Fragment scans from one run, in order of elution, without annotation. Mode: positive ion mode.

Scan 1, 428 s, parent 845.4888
845.4885: 100; 591.2598: 74; 592.2618: 27; 531.2381: 17; 559.2339: 13; 532.2398: 8; 593.2658: 5; 355.0631: 5; 560.2350: 4; 515.2373: 4

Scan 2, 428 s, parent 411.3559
109.0365: 100; 411.3550: 62; 97.0350: 40; 409.3369: 36; 123.0532: 16; 133.0753: 14; 95.0569: 13; 105.0404: 13; 145.0769: 12; 147.0946: 12; 159.0954: 11; 189.1437: 9; 177.1052: 9; 81.0372: 9; 173.0732: 8; 107.0585: 8; 201.1470: 8; 161.1107: 7; 109.0733: 7; 213.1444: 7; 237.0903: 7; 121.0387: 6

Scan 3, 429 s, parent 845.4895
845.4883: 100; 591.2601: 82; 592.2632: 29; 531.2380: 22; 559.2327: 17; 355.0615: 8; 560.2372: 8; 532.2380: 7; 593.2672: 6; 515.2399: 4

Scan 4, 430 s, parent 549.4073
119.0591: 100; 133.0386: 99; 157.0789: 96; 133.0757: 95; 121.0739: 87; 459.3572: 82; 145.0776: 82; 209.1147: 71; 147.0931: 70; 171.0957: 68; 205.1406: 66; 197.1119: 65; 159.0945: 61; 105.0408: 58; 185.1123: 55; 223.1304: 55; 173.1102: 47; 107.0573: 46; 123.0903: 45; 169.0799: 44; 211.1288: 43; 191.1227: 43

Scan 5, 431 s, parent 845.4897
845.4901: 100; 591.2597: 83; 592.2621: 32; 531.2376: 19; 559.2299: 17; 355.0628: 13; 532.2404: 11; 593.2639: 7; 560.2347: 6; 359.0224: 6; 371.0938: 5; 299.0483: 5; 223.0461: 4; 515.2370: 4; 117.0420: 3

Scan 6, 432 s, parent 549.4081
197.1136: 100; 459.3563: 94; 119.0584: 90; 145.0772: 87; 121.0747: 81; 157.0781: 81; 209.1133: 75; 159.0955: 71; 205.1409: 68; 95.0548: 66; 133.0753: 64; 149.1076: 61; 175.1269: 61; 107.0565: 58; 171.0954: 57; 133.0402: 53; 191.0844: 50; 169.0805: 48; 123.0923: 46; 147.0924: 43; 192.0877: 42; 211.1331: 41

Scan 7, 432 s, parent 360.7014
243.1059: 100; 266.1077: 55; 258.1122: 47; 245.1018: 39; 236.0974: 30; 167.9720: 18; 257.1019: 17; 237.1046: 12; 252.1108: 11; 229.1058: 10; 238.1136: 8; 88.0813: 8; 249.1031: 8; 273.1164: 7; 358.2543: 6; 231.1040: 6; 267.1138: 5; 244.1064: 5

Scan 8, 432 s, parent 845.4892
845.4887: 100; 591.2610: 77; 592.2626: 36; 355.0606: 30; 531.2369: 24; 559.2339: 18; 593.2679: 10; 359.0206: 10; 532.2424: 9; 299.0507: 8; 429.0818: 8; 223.0470: 6; 560.2335: 5; 371.0923: 5; 117.0409: 4; 285.0002: 4; 515.2408: 3; 356.0607: 3; 609.2818: 3

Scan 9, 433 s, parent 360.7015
243.1046: 100; 266.1085: 40; 245.1023: 37; 258.1135: 27; 236.0947: 26; 167.9730: 21; 257.1034: 16; 249.1031: 11; 231.1054: 9; 252.1085: 6; 237.1062: 6; 228.0828: 5; 273.1222: 5; 358.3032: 4; 264.1073: 4; 244.0999: 4; 238.1094: 4

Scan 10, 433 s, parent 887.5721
591.2589: 100; 609.2689: 45; 592.2617: 38; 887.5731: 19; 610.2720: 17; 608.2640: 11; 531.2365: 11; 559.2317: 8; 870.5702: 8; 549.2487: 7; 593.2637: 6; 869.5587: 6; 611.2750: 5; 885.5581: 5; 548.2429: 5; 532.2393: 4; 560.2368: 4

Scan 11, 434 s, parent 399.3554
109.0368: 100; 399.3543: 54; 97.0352: 54; 123.0547: 24; 381.3418: 14; 95.0550: 13; 145.0778: 11; 107.0584: 8; 110.0399: 7; 163.0877: 7; 177.1070: 7; 135.0933: 7; 173.1123: 6; 81.0385: 6; 159.0954: 6; 255.1951: 5; 213.1462: 5; 241.1812: 5; 137.0709: 5; 109.0736: 5; 131.0611: 5; 161.1107: 5

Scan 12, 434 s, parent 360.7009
243.1049: 100; 245.1024: 52; 258.1101: 32; 266.1096: 32; 252.1124: 18; 167.9730: 16; 236.0941: 13; 88.0818: 13; 257.1026: 12; 249.1048: 11; 273.1180: 11; 238.1100: 10; 231.1039: 6; 229.1055: 4

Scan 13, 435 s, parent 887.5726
591.2603: 100; 609.2714: 48; 592.2628: 48; 887.5726: 30; 610.2753: 24; 608.2614: 15; 869.5648: 13; 559.2298: 11; 531.2401: 9; 870.5627: 8; 593.2677: 8; 549.2435: 8; 532.2375: 6; 550.2534: 5; 548.2377: 5; 607.2599: 4; 611.2797: 4; 885.5573: 4

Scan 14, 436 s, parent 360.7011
243.1047: 100; 245.1013: 46; 266.1092: 45; 236.0981: 40; 258.1114: 38; 231.1047: 10; 252.1089: 10; 244.1129: 7; 238.1139: 7; 249.1053: 7; 229.0908: 6; 257.1051: 6; 237.1029: 6; 88.0790: 5; 359.1744: 5; 123.0139: 5; 273.1180: 5; 162.0164: 5; 167.9701: 4; 358.2810: 4

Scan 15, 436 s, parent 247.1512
124.0603: 100; 148.0634: 31; 107.0313: 19; 165.0915: 9; 125.0648: 8

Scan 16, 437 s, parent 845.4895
845.4881: 100; 591.2600: 47; 592.2613: 20; 531.2374: 17; 559.2319: 8; 532.2378: 5; 593.2700: 4; 560.2391: 4; 355.0627: 3; 541.2201: 3; 485.2247: 2

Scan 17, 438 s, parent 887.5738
591.2598: 100; 609.2704: 48; 592.2624: 39; 887.5717: 21; 610.2722: 19; 608.2645: 12; 869.5566: 10; 531.2399: 10; 559.2349: 8; 549.2497: 8; 593.2671: 8; 870.5646: 6; 548.2440: 5; 611.2793: 4

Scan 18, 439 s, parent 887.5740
591.2601: 100; 609.2712: 43; 592.2643: 34; 887.5748: 22; 610.2736: 20; 608.2628: 14; 869.5579: 10; 549.2490: 8; 531.2367: 8; 559.2339: 8; 593.2679: 7; 870.5643: 5; 532.2411: 5

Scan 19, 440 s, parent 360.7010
243.1053: 100; 236.0952: 34; 258.1118: 30; 245.1032: 25; 266.1103: 23; 257.1005: 17; 231.1043: 16; 238.1118: 13; 88.0814: 11; 252.1100: 11; 237.1017: 10; 273.1203: 8; 244.1071: 7; 229.1091: 6; 249.1055: 5; 228.0850: 4; 214.0842: 4

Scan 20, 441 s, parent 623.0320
623.0313: 100; 540.0034: 86; 477.9843: 31; 558.0151: 29; 393.9634: 20; 475.9893: 18; 455.9813: 16; 413.9708: 14; 415.9661: 12; 331.9430: 11; 541.0079: 10; 351.9510: 7; 457.9773: 5; 353.9466: 5; 289.9321: 5; 478.9832: 5; 287.9354: 4; 125.9656: 4; 395.9604: 4; 373.9578: 4; 329.9487: 4

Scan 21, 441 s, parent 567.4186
151.0875: 100; 123.0900: 71; 145.0770: 58; 147.0931: 45; 119.0585: 43; 121.0751: 43; 159.0933: 38; 171.0957: 37; 133.0747: 35; 197.1140: 34; 209.1147: 32; 105.0408: 32; 217.1408: 30; 169.0792: 28; 183.0966: 28; 109.0726: 27; 157.0786: 27; 107.0574: 26; 205.1400: 25; 143.0613: 23; 177.1432: 23; 175.1262: 22

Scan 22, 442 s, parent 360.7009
243.1044: 100; 245.1024: 43; 266.1095: 27; 258.1113: 23; 236.0968: 16; 238.1129: 14; 237.1018: 13; 273.1163: 13; 257.1028: 13; 229.1050: 11; 249.1062: 10; 252.1080: 8; 88.0810: 7; 244.1060: 7; 105.0416: 7; 359.1818: 6; 121.0731: 5

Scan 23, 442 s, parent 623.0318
623.0319: 100; 540.0030: 88; 477.9850: 37; 558.0143: 32; 475.9901: 24; 393.9640: 20; 455.9830: 18; 415.9659: 13; 413.9708: 12; 331.9424: 11; 351.9517: 10; 541.0034: 10; 289.9302: 7; 269.9228: 6; 457.9774: 6; 353.9476: 4; 290.9153: 4; 287.9344: 4; 291.9283: 4

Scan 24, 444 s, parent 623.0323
623.0317: 100; 540.0042: 82; 477.9859: 30; 558.0154: 28; 393.9643: 22; 455.9814: 19; 475.9886: 17; 413.9707: 13; 415.9662: 11; 331.9434: 10; 541.0070: 10; 351.9506: 8; 289.9306: 6; 457.9782: 6; 287.9343: 4; 269.9242: 4; 290.9155: 4; 373.9565: 4; 125.9660: 4; 559.0195: 4; 478.9856: 4; 291.9266: 4

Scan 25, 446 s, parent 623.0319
623.0312: 100; 540.0037: 89; 477.9857: 37; 558.0151: 30; 393.9640: 20; 475.9890: 18; 455.9822: 17; 413.9696: 13; 331.9438: 11; 415.9654: 11; 541.0057: 10; 351.9502: 7; 289.9307: 6; 290.9149: 6; 457.9781: 5; 291.9251: 4; 478.9844: 4; 353.9474: 4; 395.9615: 4; 373.9554: 4; 269.9240: 4

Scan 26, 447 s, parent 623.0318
623.0314: 100; 540.0031: 92; 477.9851: 34; 558.0139: 30; 475.9910: 21; 393.9624: 19; 455.9818: 17; 413.9699: 16; 415.9650: 13; 541.0054: 10; 331.9435: 10; 351.9512: 8; 289.9303: 8; 457.9777: 5; 290.9152: 4; 353.9460: 4; 373.9573: 4; 329.9481: 4; 269.9253: 4; 333.9404: 4

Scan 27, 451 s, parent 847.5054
847.5046: 100; 591.2580: 68; 592.2607: 24; 559.2281: 19; 531.2349: 15; 593.2693: 9; 532.2467: 7; 515.2376: 6; 117.0433: 5; 845.4984: 5; 193.0978: 4; 355.0578: 4; 609.2776: 3; 808.5275: 3; 341.0118: 3; 845.6684: 3; 237.0955: 3; 561.2468: 3; 774.4005: 3; 533.2411: 3

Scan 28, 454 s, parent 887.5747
591.2596: 100; 609.2708: 60; 592.2624: 40; 887.5733: 24; 610.2726: 21; 608.2648: 17; 531.2384: 11; 549.2469: 10; 559.2326: 9; 869.5642: 9; 593.2662: 8; 870.5629: 6; 611.2770: 6; 560.2372: 5; 550.2523: 4

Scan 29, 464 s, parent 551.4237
205.1393: 100; 119.0589: 92; 145.0778: 86; 121.0750: 85; 133.0742: 78; 459.3592: 77; 548.4449: 77; 157.0786: 76; 197.1142: 64; 173.1100: 64; 548.5215: 63; 107.0572: 61; 147.0940: 59; 460.3647: 51; 105.0414: 48; 143.0616: 47; 177.1424: 47; 159.0943: 46; 187.1281: 46; 183.0962: 45; 199.1280: 43; 211.1292: 42

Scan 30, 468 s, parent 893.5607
539.2381: 100; 540.2437: 30; 893.5619: 27; 615.2568: 17; 593.2662: 8; 592.2617: 8; 611.2748: 7; 616.2615: 7; 610.2691: 5; 614.2521: 4; 541.2446: 4; 617.2664: 4

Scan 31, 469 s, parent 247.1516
124.0604: 100; 148.0635: 28; 165.0930: 12; 107.0330: 10; 125.0619: 7

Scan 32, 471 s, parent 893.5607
539.2396: 100; 540.2424: 40; 893.5565: 28; 615.2558: 24; 616.2590: 10; 541.2460: 7; 614.2461: 4

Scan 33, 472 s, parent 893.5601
539.2392: 100; 540.2427: 33; 893.5580: 23; 615.2605: 22; 616.2617: 9; 541.2448: 6; 583.2302: 4

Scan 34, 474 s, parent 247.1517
124.0606: 100; 148.0635: 21; 165.0912: 10; 107.0305: 6; 125.0653: 5; 83.0295: 5

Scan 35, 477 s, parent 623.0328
623.0319: 100; 540.0040: 90; 477.9864: 37; 558.0157: 32; 590.4142: 21; 393.9645: 18; 475.9905: 18; 455.9834: 17; 413.9697: 13; 415.9667: 11; 351.9512: 9; 541.0057: 9; 331.9450: 8; 457.9803: 6; 291.9264: 5; 329.9474: 5; 353.9481: 5; 349.1899: 4; 287.9355: 4; 591.4216: 4; 289.9305: 4; 620.5386: 4

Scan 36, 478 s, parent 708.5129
551.3260: 100; 607.3904: 98; 495.2626: 89; 663.4517: 75; 706.3615: 63; 608.3956: 46; 552.3276: 42; 496.2674: 40; 706.5773: 39; 664.4549: 35; 439.1972: 21; 609.3955: 12; 705.5712: 9; 665.4515: 9; 553.3279: 8; 497.2725: 8; 105.0418: 7; 622.3413: 7; 370.0375: 6; 623.3404: 5; 90.0588: 4

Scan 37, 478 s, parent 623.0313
623.0312: 100; 540.0031: 77; 477.9862: 34; 558.0157: 27; 590.4159: 19; 393.9617: 16; 475.9902: 15; 455.9823: 15; 413.9701: 14; 331.9440: 11; 415.9652: 11; 541.0071: 9; 351.9496: 7; 591.4162: 7; 289.9289: 6; 349.1889: 6; 457.9761: 6; 395.9630: 5; 291.9269: 5; 620.5312: 4

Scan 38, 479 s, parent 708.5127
551.3270: 100; 607.3903: 83; 495.2616: 69; 663.4547: 64; 552.3294: 38; 608.3950: 33; 706.3624: 27; 664.4592: 26; 496.2657: 24; 706.5764: 16; 665.4620: 12; 439.2004: 12; 622.3493: 7; 609.3998: 6; 553.3363: 5

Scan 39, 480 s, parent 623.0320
623.0319: 100; 540.0041: 80; 477.9844: 34; 558.0161: 31; 590.4142: 22; 475.9872: 22; 455.9814: 15; 393.9634: 15; 413.9695: 14; 541.0052: 10; 591.4185: 10; 331.9445: 9; 415.9631: 8; 351.9518: 8; 349.1907: 7; 289.9310: 5; 478.9886: 5; 290.9161: 5; 269.9221: 5; 620.5388: 4; 559.0210: 4; 395.9634: 4

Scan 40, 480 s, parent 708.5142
551.3263: 100; 607.3925: 88; 495.2639: 87; 663.4567: 63; 608.3929: 40; 552.3293: 37; 496.2658: 36; 664.4589: 35; 706.3618: 32; 706.5778: 29; 439.1989: 19; 609.4051: 9; 497.2684: 8; 553.3326: 6; 665.4597: 4

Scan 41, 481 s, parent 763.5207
101.0415: 100; 761.6348: 8; 760.5922: 5; 102.0990: 5; 760.7028: 5

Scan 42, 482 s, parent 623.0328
623.0316: 100; 540.0027: 79; 477.9862: 31; 558.0137: 27; 590.4158: 27; 455.9823: 16; 413.9697: 14; 393.9600: 14; 475.9911: 14; 415.9663: 10; 351.9511: 9; 591.4159: 9; 541.0096: 8; 331.9455: 8; 289.9321: 6; 349.1868: 5; 353.9461: 5; 287.9369: 4; 457.9799: 4; 290.9143: 4; 395.9602: 4; 245.9184: 4

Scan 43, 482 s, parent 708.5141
551.3262: 100; 607.3918: 93; 495.2620: 86; 663.4551: 81; 552.3314: 43; 706.3595: 42; 608.3962: 41; 664.4611: 36; 496.2695: 35; 706.5790: 26; 665.4587: 13; 439.1975: 13; 609.4017: 11; 553.3347: 10; 622.3467: 8; 440.2040: 6; 708.5181: 5; 705.5823: 5; 370.0357: 5; 706.4938: 4

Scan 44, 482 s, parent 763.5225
101.0415: 100; 515.2449: 10; 98.0426: 7; 763.5234: 7; 102.0979: 5

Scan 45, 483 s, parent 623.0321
540.0043: 100; 623.0322: 96; 477.9845: 36; 590.4158: 32; 558.0139: 31; 393.9643: 23; 455.9832: 18; 475.9886: 16; 413.9700: 14; 331.9451: 12; 415.9655: 12; 541.0084: 10; 591.4184: 9; 289.9312: 9; 351.9503: 8; 349.1896: 7; 395.9616: 5; 620.5373: 5; 457.9785: 5; 287.9330: 4; 125.9669: 4; 391.9677: 4

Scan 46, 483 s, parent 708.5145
551.3280: 100; 607.3896: 90; 495.2639: 87; 663.4545: 70; 608.3936: 55; 552.3325: 48; 706.3625: 32; 706.5813: 32; 664.4584: 25; 496.2643: 21; 665.4606: 14; 439.1936: 13; 609.3953: 8; 497.2719: 6; 553.3335: 6; 440.1984: 6; 706.4919: 5; 105.0410: 5; 622.3311: 4

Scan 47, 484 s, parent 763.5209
101.0412: 100; 761.5645: 9; 608.3871: 8; 763.5295: 8; 761.4744: 7; 533.2549: 7; 102.0971: 6; 105.0411: 5

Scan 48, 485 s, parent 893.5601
539.2397: 100; 540.2424: 39; 893.5593: 27; 615.2554: 20; 616.2636: 8; 541.2471: 7

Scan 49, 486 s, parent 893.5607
539.2393: 100; 540.2426: 37; 893.5592: 22; 615.2566: 19; 616.2598: 9; 541.2469: 7; 614.2489: 4

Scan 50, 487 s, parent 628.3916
590.4146: 100; 591.4178: 44; 626.3901: 44; 592.4116: 37; 628.3902: 29; 593.4163: 15; 594.4140: 5; 554.4368: 4

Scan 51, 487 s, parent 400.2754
400.2757: 100; 398.2573: 4

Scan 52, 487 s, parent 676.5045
364.3130: 100; 640.5262: 64; 365.3159: 31; 641.5314: 29; 400.2901: 16; 676.5108: 8; 674.5960: 8; 402.2872: 6; 673.5848: 6; 366.3196: 6; 642.5382: 5; 401.2941: 5

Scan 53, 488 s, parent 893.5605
539.2397: 100; 540.2421: 36; 893.5605: 26; 615.2583: 19; 541.2463: 8; 616.2585: 8

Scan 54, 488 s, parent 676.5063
364.3130: 100; 640.5275: 58; 365.3147: 27; 641.5320: 25; 400.2921: 13; 676.5026: 7; 674.5921: 6; 382.2108: 5

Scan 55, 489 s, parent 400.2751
400.2761: 100; 109.0418: 5

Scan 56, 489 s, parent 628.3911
590.4157: 100; 592.4126: 54; 626.3947: 47; 591.4186: 41; 628.3909: 32; 593.4169: 20; 625.5295: 6; 626.6060: 5; 594.4229: 5

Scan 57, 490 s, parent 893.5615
539.2400: 100; 540.2436: 36; 893.5595: 30; 615.2585: 25; 616.2625: 10; 541.2458: 7

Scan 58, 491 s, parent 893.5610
539.2399: 100; 540.2427: 36; 893.5592: 25; 615.2575: 20; 616.2607: 11; 541.2446: 8

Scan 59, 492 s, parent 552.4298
205.1402: 100; 459.3587: 97; 550.6286: 84; 472.3658: 57; 157.0783: 53; 119.0583: 45; 171.0956: 44; 336.2351: 40; 133.0755: 39; 145.0780: 35; 183.0968: 32; 191.1244: 32; 197.1136: 30; 147.0928: 30; 460.3599: 29; 121.0737: 29; 173.1123: 29; 161.1089: 28; 159.0932: 25; 107.0575: 25; 105.0411: 24; 552.4302: 24

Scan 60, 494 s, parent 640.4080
604.4312: 100; 640.4059: 44; 605.4348: 40; 606.4307: 36; 607.4312: 11

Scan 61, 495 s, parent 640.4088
604.4303: 100; 640.4075: 51; 606.4291: 46; 605.4328: 40; 607.4305: 11; 568.4547: 4

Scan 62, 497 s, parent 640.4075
604.4305: 100; 605.4341: 47; 640.4064: 45; 606.4305: 32; 607.4304: 9

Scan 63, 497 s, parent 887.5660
539.2399: 100; 609.2714: 32; 633.3069: 26; 615.2567: 22; 610.2738: 14; 573.2831: 12; 634.3134: 11; 591.2603: 11; 608.2657: 7; 574.2962: 6; 592.2607: 5; 611.2820: 5; 549.2388: 5; 531.2416: 4; 614.2502: 4

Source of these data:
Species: Moorena bouillonii
Mass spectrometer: impact HD
Sample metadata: latitude and longitude as deposited: 13.45 N, 144.66 E; setting: Guam; extract: dichloromethane-methanol (2:1); shrimp association: shrimp; material: cyanobacterial biomass
Study: Moorena bouillonii extracts
Keywords: Cyanobacterium, Moorena bouillonii
